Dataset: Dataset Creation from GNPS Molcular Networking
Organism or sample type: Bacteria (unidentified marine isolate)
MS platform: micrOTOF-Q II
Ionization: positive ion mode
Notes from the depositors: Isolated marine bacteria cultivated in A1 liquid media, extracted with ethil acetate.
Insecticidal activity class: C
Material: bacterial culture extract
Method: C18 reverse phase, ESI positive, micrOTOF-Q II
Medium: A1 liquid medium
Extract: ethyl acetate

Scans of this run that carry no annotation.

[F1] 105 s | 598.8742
(136.9761,20)  (444.8842,33)  (446.8690,33)  (462.8944,36)  (464.9002,24)  (480.9361,17)  (485.9099,31)  (520.8663,21)  (522.8744,17)  (538.8585,61)  (540.0994,18)  (542.8542,18)  (556.8876,100)  (561.8947,31)

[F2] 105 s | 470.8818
(260.0161,34)  (316.0694,35)  (324.0883,40)  (335.9095,35)  (342.9309,45)  (370.9150,75)  (372.9077,50)  (377.2330,72)  (390.9514,47)  (410.9114,34)  (426.8549,68)  (428.8794,41)  (448.9188,100)  (449.8629,34)

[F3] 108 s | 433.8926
(91.0475,49)  (326.9219,48)  (338.7927,40)  (352.8970,68)  (364.7844,60)  (365.9374,34)  (366.7722,45)  (370.9156,100)  (371.9036,90)  (372.9125,65)  (388.9237,92)  (390.9096,50)  (411.9372,41)  (428.8893,73)

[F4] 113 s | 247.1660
(85.0518,12)  (96.0736,27)  (97.0751,80)  (98.0766,24)  (100.0718,44)  (102.0907,31)  (111.0905,100)  (112.0947,47)  (116.1023,15)  (118.0832,12)  (124.0886,14)  (127.0833,21)  (128.0929,34)  (247.1640,62)

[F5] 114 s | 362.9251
(125.0636,52)  (164.0896,33)  (275.0666,47)  (277.0693,32)  (293.0766,46)  (294.0593,28)  (298.0513,38)  (300.1172,35)  (315.1064,33)  (321.1560,34)  (323.0790,39)  (339.0921,37)  (342.0532,31)  (361.2281,100)

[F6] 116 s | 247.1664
(96.0715,11)  (97.0690,87)  (98.0748,55)  (99.0953,29)  (100.0685,47)  (101.0750,12)  (111.0893,64)  (112.0839,13)  (114.0965,17)  (116.0948,12)  (130.0387,15)  (130.0829,13)  (143.1086,11)  (247.1647,100)

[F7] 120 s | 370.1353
(96.0415,23)  (108.0403,18)  (110.0538,13)  (117.1019,20)  (118.0830,19)  (119.0292,12)  (128.0639,16)  (145.0756,11)  (167.0716,14)  (273.0653,12)  (284.1490,13)  (354.1633,11)  (368.1511,69)  (370.1350,100)

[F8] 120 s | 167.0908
(94.0556,41)  (95.0732,21)  (96.0395,100)  (97.0443,22)  (104.0652,20)  (106.0699,52)  (109.0721,22)  (122.0688,64)  (123.0672,17)  (125.0077,20)

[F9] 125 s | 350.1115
(105.0343,30)  (112.0723,55)  (126.0912,30)  (136.0637,40)  (137.0394,37)  (150.0697,41)  (172.0574,100)  (264.0942,30)  (268.1063,68)  (269.0966,38)  (270.1078,39)  (319.1255,31)  (332.1409,35)  (348.2367,30)

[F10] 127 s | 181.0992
(94.0653,22)  (95.0555,22)  (96.0450,20)  (104.0447,36)  (106.0454,18)  (109.0778,30)  (110.0561,100)  (112.0528,18)  (122.0672,24)  (136.0847,24)  (147.1287,22)  (153.0954,28)  (165.0392,20)  (179.1285,16)

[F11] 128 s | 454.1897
(96.0388,8)  (120.0439,7)  (136.0609,30)  (268.1046,21)  (314.0924,11)  (316.1153,14)  (317.1258,13)  (318.1231,7)  (320.1292,7)  (322.1479,31)  (349.1352,7)  (350.1512,11)  (452.2122,7)  (454.1942,100)

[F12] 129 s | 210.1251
(93.0532,18)  (94.0521,17)  (95.0729,17)  (96.0468,31)  (98.0523,24)  (103.0518,28)  (110.0653,33)  (115.0536,100)  (117.0606,23)  (121.0785,22)  (122.0574,26)  (124.0790,20)  (136.0135,19)  (166.1247,20)

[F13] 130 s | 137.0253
(93.0452,42)  (94.0640,100)  (95.0539,41)  (117.9989,40)

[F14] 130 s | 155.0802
(94.0546,29)  (95.0312,73)  (97.0358,40)  (110.0024,28)  (110.1101,17)  (115.0768,25)  (136.0682,100)

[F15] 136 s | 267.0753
(94.0388,5)  (109.0471,6)  (119.0352,39)  (120.0318,3)  (136.0603,100)  (137.0518,7)

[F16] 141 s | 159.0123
(91.0445,12)  (103.0554,100)  (115.0514,42)  (117.0566,39)  (118.0609,23)  (128.0413,25)  (129.0939,18)  (130.0662,47)  (131.0674,33)  (132.0746,29)

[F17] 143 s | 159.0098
(102.0459,17)  (103.0516,100)  (115.0788,43)  (118.0665,29)  (130.0564,32)

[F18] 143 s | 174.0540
(96.0407,100)  (102.0517,25)  (109.0047,31)  (128.0498,24)  (130.0667,29)  (142.0970,30)  (146.0886,29)

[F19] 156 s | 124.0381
(51.1305,31)  (106.6727,15)  (124.0388,100)

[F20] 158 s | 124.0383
(112.0379,100)  (114.0609,45)

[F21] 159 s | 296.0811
(101.0559,88)  (106.0626,54)  (109.0510,47)  (110.0870,60)  (115.0708,58)  (121.0540,62)  (123.0676,54)  (129.0225,100)  (134.0472,74)  (144.0438,51)  (150.0731,56)  (160.0298,42)  (257.0911,42)  (278.1022,81)

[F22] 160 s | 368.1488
(62.0159,3)  (103.0350,3)  (108.0580,3)  (111.0421,4)  (121.0323,5)  (123.0639,4)  (125.0686,3)  (136.0626,12)  (139.1165,4)  (268.0977,4)  (292.0005,3)  (302.0934,3)  (366.1263,6)  (368.1519,100)

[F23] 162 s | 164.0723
(92.0449,42)  (94.9521,6)  (100.0707,54)  (101.0728,26)  (102.0415,20)  (105.0668,100)  (107.0496,33)  (122.0552,26)  (136.0439,26)  (137.0862,29)

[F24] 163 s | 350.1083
(110.0679,6)  (112.0504,5)  (119.0338,5)  (161.0798,6)  (172.0585,10)  (174.0848,5)  (218.0701,9)  (274.1878,5)  (285.6928,5)  (305.0563,6)  (333.2901,7)  (347.2072,5)  (348.0982,6)  (350.1110,100)

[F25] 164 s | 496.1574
(119.0341,2)  (136.0606,81)  (137.0637,5)  (268.1033,100)  (269.1050,12)  (270.1145,2)

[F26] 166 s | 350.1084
(97.0279,4)  (107.0404,3)  (110.0731,3)  (120.0531,2)  (124.0369,5)  (134.1093,3)  (145.9670,2)  (148.0593,3)  (172.0608,37)  (173.0616,10)  (218.0601,17)  (268.0967,3)  (324.0134,3)  (350.1075,100)

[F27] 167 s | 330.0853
(105.0754,4)  (116.0895,3)  (119.0395,5)  (124.0690,4)  (135.9266,4)  (136.0616,48)  (270.0229,4)  (277.2065,3)  (289.0227,3)  (301.1175,3)  (313.1185,4)  (313.2618,4)  (328.1228,3)  (330.0863,100)

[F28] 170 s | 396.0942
(97.0228,74)  (131.0715,9)  (218.0638,11)  (262.0811,18)  (263.0868,9)  (264.1051,13)  (266.1230,68)  (279.9952,9)  (280.0984,32)  (332.1014,100)  (333.1035,16)  (348.0283,11)  (394.3162,15)  (396.0987,74)

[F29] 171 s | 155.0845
(95.0556,79)  (96.0419,53)  (100.0785,39)  (108.0764,100)  (109.0837,32)  (127.0826,46)  (136.0796,49)

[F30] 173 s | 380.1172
(93.0355,21)  (105.0333,21)  (109.0767,25)  (115.0518,22)  (131.9952,21)  (136.0585,24)  (172.0595,21)  (174.0792,61)  (248.0796,100)  (265.0352,22)  (267.1226,21)  (281.0813,31)  (310.0879,23)  (349.1581,25)
